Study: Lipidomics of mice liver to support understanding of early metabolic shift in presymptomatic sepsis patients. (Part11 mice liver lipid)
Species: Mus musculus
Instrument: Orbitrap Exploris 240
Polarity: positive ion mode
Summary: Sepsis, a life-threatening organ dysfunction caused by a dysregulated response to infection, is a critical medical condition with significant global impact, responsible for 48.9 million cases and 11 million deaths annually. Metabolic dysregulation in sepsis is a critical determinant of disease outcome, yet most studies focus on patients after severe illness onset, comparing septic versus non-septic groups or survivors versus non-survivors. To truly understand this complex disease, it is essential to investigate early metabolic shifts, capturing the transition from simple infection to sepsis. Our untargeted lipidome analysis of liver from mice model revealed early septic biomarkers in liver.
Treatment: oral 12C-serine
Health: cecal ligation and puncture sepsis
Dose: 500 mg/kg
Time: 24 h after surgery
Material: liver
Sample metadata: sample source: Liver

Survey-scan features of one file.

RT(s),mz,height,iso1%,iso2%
944,887.709,4.6e5,65,-
944,903.683,3.1e5,67,-
944,245.100,1.9e5,-,-
945,882.755,9.2e5,74,-
945,813.637,8.7e5,70,24
945,911.712,1.6e5,-,-
945,927.684,1.3e5,-,-
945,798.594,1.2e5,-,-
945,759.901,1.1e5,-,-
945,834.754,6.8e5,64,25
945,906.754,3.3e5,72,-
945,898.168,1.2e5,-,-
946,967.715,1.0e6,59,20
946,331.248,1.8e5,-,-
946,701.859,1.8e5,-,-
946,476.306,1.5e5,-,-
946,646.473,1.2e5,-,-
947,951.741,1.2e6,71,24
947,1002.847,9.6e5,86,26
947,988.833,7.4e5,54,27
947,859.753,3.2e5,-,-
947,932.769,2.7e5,75,-
947,790.588,1.7e5,-,-
947,840.124,1.7e5,-,-
947,788.479,1.6e5,-,-
947,272.944,1.5e5,-,-
947,866.780,1.3e5,-,-
947,419.315,1.3e5,-,-
947,470.369,2.2e5,-,-
947,781.580,2.1e5,-,-
947,543.340,1.4e5,-,-
947,643.150,1.4e5,-,-
948,637.017,2.2e5,-,-
948,789.575,2.2e5,-,-
948,759.231,2.1e5,-,-
948,663.165,1.4e5,-,-
949,996.801,3.5e5,-,-
949,637.519,3.5e5,-,-
949,796.740,3.0e5,-,-
949,484.384,2.8e5,-,-
949,304.300,2.8e5,-,-
949,975.743,2.5e5,-,-
949,907.653,1.8e5,92,-
949,636.479,1.7e5,-,-
949,394.353,1.5e5,-,-
949,934.673,4.0e5,62,-
949,911.665,3.0e5,-,-
949,616.463,2.5e5,-,-
949,950.729,2.2e5,-,-
949,354.285,2.1e5,-,-
949,432.280,1.6e5,-,-
949,666.001,1.5e5,-,-
950,944.770,1.1e6,69,-
950,970.786,8.2e5,80,-
950,1000.832,4.8e5,-,-
950,695.021,2.1e5,-,-
950,239.149,2.1e5,-,-
950,782.083,1.8e5,-,-
950,700.427,1.7e5,-,-
950,972.800,8.4e5,82,-
950,810.756,2.6e5,-,-
950,614.484,2.2e5,-,-
950,396.332,2.0e5,-,-
950,217.692,1.8e5,-,-
950,584.473,1.6e5,-,-
951,911.783,8.3e5,-,-
951,933.668,3.9e5,-,-
951,918.753,2.9e5,-,-
952,960.688,5.2e5,68,-
952,991.782,3.4e5,-,-
952,681.485,2.7e5,-,-
952,440.358,2.3e5,-,-
952,990.282,7.9e5,84,-
952,910.785,6.9e5,-,-
952,986.701,3.2e5,73,-
952,227.448,2.7e5,-,-
953,981.868,5.6e5,-,-
953,959.683,5.3e5,-,-
953,750.553,3.5e5,-,-
953,760.463,2.8e5,-,-
953,452.395,2.6e5,-,-
953,658.510,2.0e5,-,-
954,966.846,7.3e5,93,-
954,774.731,2.9e5,-,-
954,759.567,2.8e5,-,-
954,754.691,2.8e5,-,-
954,556.442,2.6e5,-,-
954,528.411,2.3e5,-,-
954,203.086,1.2e6,-,-
954,806.722,7.1e5,-,-
954,817.610,3.9e5,-,-
955,807.727,7.1e5,-,-
955,540.447,2.9e5,-,-
955,720.873,2.5e5,-,-
956,726.643,6.2e5,42,-
956,752.559,4.5e5,-,-
956,614.484,2.7e5,-,-
956,961.799,2.4e5,-,-
956,811.679,2.2e5,-,-
956,1040.636,1.8e5,-,-
956,888.800,1.0e6,50,-
956,853.669,3.1e5,-,-
956,520.333,1.6e5,-,-
956,744.453,1.2e5,-,-
957,837.694,6.4e5,74,-
957,777.237,1.3e5,-,-
957,473.377,1.2e5,-,-
957,362.926,1.2e5,-,-
958,283.175,1.8e5,-,-
958,994.735,1.3e5,-,-
958,1028.863,1.3e5,-,-
958,915.820,9.2e5,-,-
959,721.553,1.0e6,40,18
959,879.684,8.1e5,62,25
959,390.401,1.1e5,-,-
960,1026.794,3.6e5,109,-
960,978.764,1.4e5,-,-
960,224.956,1.3e5,-,-
960,889.726,1.2e6,59,18
960,905.699,7.2e5,65,28
960,216.923,2.2e5,-,-
960,741.653,2.1e5,-,-
960,685.436,1.8e5,-,-
961,335.279,1.2e5,-,-
962,975.821,5.5e5,-,-
962,470.369,1.7e5,-,-
962,764.573,1.6e5,-,-
962,662.498,1.4e5,-,-
962,1004.864,1.2e6,67,39
962,969.731,1.0e6,66,25
962,226.951,4.2e5,-,-
962,979.773,3.0e5,60,-
962,995.743,3.0e5,58,-
962,908.770,2.8e5,56,-
962,1030.879,2.5e5,75,-
962,558.421,2.0e5,-,-
962,643.485,1.8e5,-,-
962,782.574,1.6e5,-,-
962,810.755,1.6e5,-,-
962,751.556,1.2e5,-,-
963,990.848,6.7e5,69,39
963,799.678,6.2e5,53,-
963,824.769,3.9e5,64,-
963,910.785,3.1e5,-,-
963,718.529,1.3e5,-,-
964,850.783,1.0e6,51,-
964,836.770,2.9e5,-,-
964,815.652,2.8e5,55,-
964,723.534,1.8e5,-,-
964,777.574,1.6e5,-,-
964,934.786,1.5e5,-,-
964,861.768,3.0e5,-,-
964,721.578,2.3e5,-,-
964,600.468,2.3e5,-,-
965,768.708,6.0e5,-,-
965,840.123,2.1e5,-,-
965,338.342,1.8e5,-,-
966,694.519,2.6e5,-,-
966,701.193,1.6e5,166,-
966,887.785,7.6e5,-,-
966,936.688,6.2e5,-,-
966,664.457,5.7e5,-,-
968,896.707,9.1e5,-,-
968,946.718,7.9e5,-,-
968,910.669,5.7e5,-,-
968,227.452,4.4e5,-,-
968,886.784,8.2e5,-,-
968,700.596,4.2e5,-,-
968,218.195,3.7e5,-,-
969,913.798,1.3e6,-,-
969,935.684,1.0e6,-,-
969,912.800,8.1e5,-,-
969,962.703,6.3e5,84,-
969,988.720,4.9e5,-,-
969,873.686,4.7e5,-,-
969,939.695,4.6e5,-,-
969,512.416,3.3e5,-,-
970,982.878,1.2e6,60,-
970,971.730,1.1e6,48,-
970,968.863,1.0e6,62,-
970,961.700,5.9e5,-,-
970,227.448,3.8e5,-,-
970,848.516,3.3e5,-,-
971,782.722,5.2e5,50,-
971,710.394,3.0e5,-,-
971,496.421,2.6e5,-,-
972,976.832,7.2e5,-,-
972,938.817,5.4e5,-,-
972,468.389,4.1e5,-,-
972,556.442,2.4e5,-,-
972,966.846,1.3e6,51,-
972,1004.863,1.1e6,66,-
972,953.758,1.0e6,79,-
972,901.726,9.2e5,-,-
972,990.849,6.5e5,61,-
972,917.700,6.1e5,73,-
972,810.601,2.1e5,-,-
972,356.909,1.7e5,-,-
972,995.742,1.5e5,-,-
972,520.333,1.5e5,-,-
973,969.731,8.8e5,67,-
973,808.738,3.3e5,49,-
973,975.819,2.1e5,-,-
973,836.623,1.2e5,-,-
973,762.560,1.2e5,-,-
973,609.381,1.2e5,-,-
974,979.774,1.8e5,-,-
974,813.694,1.8e5,57,-
974,1100.313,1.2e5,210,-
974,787.678,1.7e5,79,-
974,798.596,1.6e5,-,-
974,224.956,1.2e5,-,-
975,839.709,5.6e5,63,19
975,705.583,4.2e5,48,-
975,891.821,3.6e5,-,-
975,855.684,2.9e5,52,-
975,863.785,2.0e5,-,-
976,918.840,3.4e5,-,-
976,891.741,1.2e6,67,18
976,881.699,9.7e5,57,25
976,685.436,1.8e5,-,-
976,424.897,1.6e5,-,-
977,907.715,8.0e5,58,25
977,245.100,1.8e5,-,-
977,791.584,1.3e5,-,-
977,658.511,1.2e5,-,-
977,932.765,1.2e5,-,-
978,955.773,9.4e5,77,25
978,1006.879,7.9e5,68,28
978,971.746,7.6e5,72,31
978,933.732,1.1e5,74,-
978,992.864,3.7e5,60,-
978,721.580,3.6e5,-,-
978,981.789,2.8e5,61,-
978,917.756,2.3e5,64,-
978,997.761,2.1e5,61,-
978,1032.895,2.0e5,72,-
978,781.581,1.5e5,-,-
978,272.944,1.3e5,-,-
978,1018.880,1.2e5,-,-
979,912.801,4.2e5,-,-
979,216.923,2.6e5,-,-
979,278.893,2.2e5,-,-
979,759.569,1.8e5,-,-
980,1006.722,1.3e5,-,-
981,870.831,5.0e5,-,-
981,902.743,2.4e5,-,-
981,258.098,2.1e5,-,-
981,220.935,1.8e5,-,-
982,884.854,7.6e5,-,-
982,855.813,6.7e5,-,-
982,856.818,6.0e5,-,-
982,833.747,5.9e5,-,-
982,801.693,4.4e5,49,-
982,1137.823,3.1e5,124,-
982,899.873,2.4e5,60,-
982,459.361,1.3e5,-,-
982,483.408,1.3e5,-,-
982,879.818,1.2e6,-,-
982,843.683,5.5e5,67,26
982,913.893,2.4e5,68,-
982,396.332,1.8e5,-,-
982,394.353,1.2e5,-,-
983,864.801,8.3e5,56,-
983,438.379,3.0e5,-,-
983,388.254,1.6e5,-,-
984,796.739,1.3e6,48,23
984,852.798,8.8e5,45,-
984,946.869,2.9e5,-,-
984,543.340,2.3e5,-,-
984,888.801,7.3e5,74,-
984,643.484,2.9e5,-,-
984,514.395,2.5e5,-,-
984,992.735,2.3e5,-,-
985,203.086,1.0e6,-,-
985,915.815,7.9e5,-,-
985,964.718,7.3e5,65,-
985,937.699,5.6e5,77,60
985,664.457,4.2e5,-,-
985,745.548,3.5e5,-,-
985,218.699,3.4e5,-,-
985,227.450,3.3e5,-,-
985,575.504,2.9e5,-,-
985,804.489,2.7e5,-,-
985,740.220,2.6e5,-,-
985,739.547,2.5e5,-,-
985,701.525,2.4e5,-,-
985,558.422,2.1e5,-,-
985,564.359,2.0e5,-,-
985,748.544,1.8e5,-,-
985,947.730,1.1e6,61,-
985,973.744,4.6e5,-,-
985,704.518,2.5e5,-,-
985,572.437,2.4e5,-,-
985,681.484,2.3e5,-,-
985,354.285,2.1e5,-,-
985,600.468,2.1e5,-,-
985,840.124,1.9e5,-,-
986,970.877,5.8e5,68,-
986,954.847,5.5e5,-,-
986,570.458,4.0e5,-,-
986,722.528,3.4e5,-,-
986,556.442,2.0e5,-,-
986,214.090,1.6e5,-,-
987,968.864,7.2e5,60,-
987,720.536,2.6e5,-,-
987,982.880,1.3e6,79,-
987,931.774,1.0e6,62,23
987,1175.329,2.7e5,151,-
987,426.343,1.6e5,-,-
988,867.821,2.3e5,-,-
988,424.897,1.6e5,-,-
988,224.128,1.5e5,-,-
989,955.773,1.2e5,-,-
990,705.583,3.0e5,55,-
991,866.817,3.1e5,-,-
991,862.786,6.9e5,59,-
991,810.754,5.3e5,58,-
991,867.741,4.4e5,59,17
991,815.710,3.3e5,61,-
991,883.715,2.4e5,58,27
991,278.893,2.0e5,-,-
991,837.774,2.0e5,-,-
991,841.726,2.0e5,59,-
991,831.684,1.8e5,46,-
991,980.861,1.2e5,48,-
992,952.832,3.8e5,67,-
992,1008.895,2.0e5,60,40
993,909.731,2.8e5,71,28
993,957.789,2.4e5,57,33
993,973.763,1.8e5,57,-
993,978.846,1.6e5,64,-
993,888.802,7.4e5,64,-
993,893.757,4.7e5,61,20
993,1211.840,1.1e5,187,-
994,914.816,3.0e5,-,-
994,919.772,1.7e5,64,-
994,935.746,1.1e5,84,-
996,898.787,1.4e5,-,-
999,716.438,1.5e5,-,-
999,356.909,1.4e5,-,-
999,733.548,1.1e5,-,-
999,871.715,1.1e6,57,27
999,708.512,2.8e5,68,26
999,799.587,1.6e5,-,-
999,776.574,1.4e5,-,-
999,419.316,1.2e5,-,-
999,1249.351,1.2e5,192,-
1000,892.833,1.3e6,53,-
1000,829.725,6.9e5,50,20
1000,917.829,4.1e5,-,-
1000,866.819,3.9e5,76,-
1000,943.845,2.4e5,-,-
1000,760.463,1.8e5,-,-
1000,891.815,1.6e5,-,-
1000,321.264,1.4e5,-,-
1000,966.731,1.3e5,-,-
1000,811.605,1.1e5,-,-
1001,880.832,1.0e6,47,20
1001,723.535,2.7e5,52,-
1001,845.700,2.4e5,72,-
1001,740.554,2.1e5,-,-
1001,565.354,1.9e5,-,-
1001,220.935,1.7e5,-,-
1001,774.564,1.6e5,-,-
1001,1006.720,1.5e5,-,-
1001,754.551,1.5e5,-,-
1001,1035.682,1.3e5,-,-
1001,638.657,1.2e5,-,-
1001,1014.252,1.2e5,-,-
1001,718.531,1.2e5,59,-
1001,830.610,1.2e5,-,-
1001,742.675,1.1e5,-,-
1001,202.078,1.0e6,-,-
1001,984.895,7.4e5,66,42
1001,949.760,4.2e5,66,31
1001,970.880,3.3e5,59,-
1001,868.646,2.5e5,-,-
1001,992.742,1.6e5,66,-
1001,739.886,1.5e5,-,-
1001,499.314,1.2e5,-,-
1002,933.789,6.3e5,66,27
1002,203.086,2.0e5,-,-
1002,790.587,1.5e5,75,-
1005,1286.359,1.5e5,113,-
1008,843.742,2.0e5,59,-
1009,838.786,3.4e5,60,-
1009,1323.868,1.6e5,93,-
1009,864.800,1.5e5,49,-
1010,894.849,3.5e5,68,-
1010,890.816,1.6e5,-,-
1010,946.880,1.5e5,64,-
1010,272.944,1.4e5,-,-
1011,680.633,9.4e5,48,13
1011,1354.251,6.6e5,101,50
1011,696.607,4.4e5,48,15
1011,1337.264,3.8e5,-,-
1011,1332.317,3.7e5,-,-
1011,1026.996,2.2e5,75,-
1011,1316.295,2.0e5,78,44
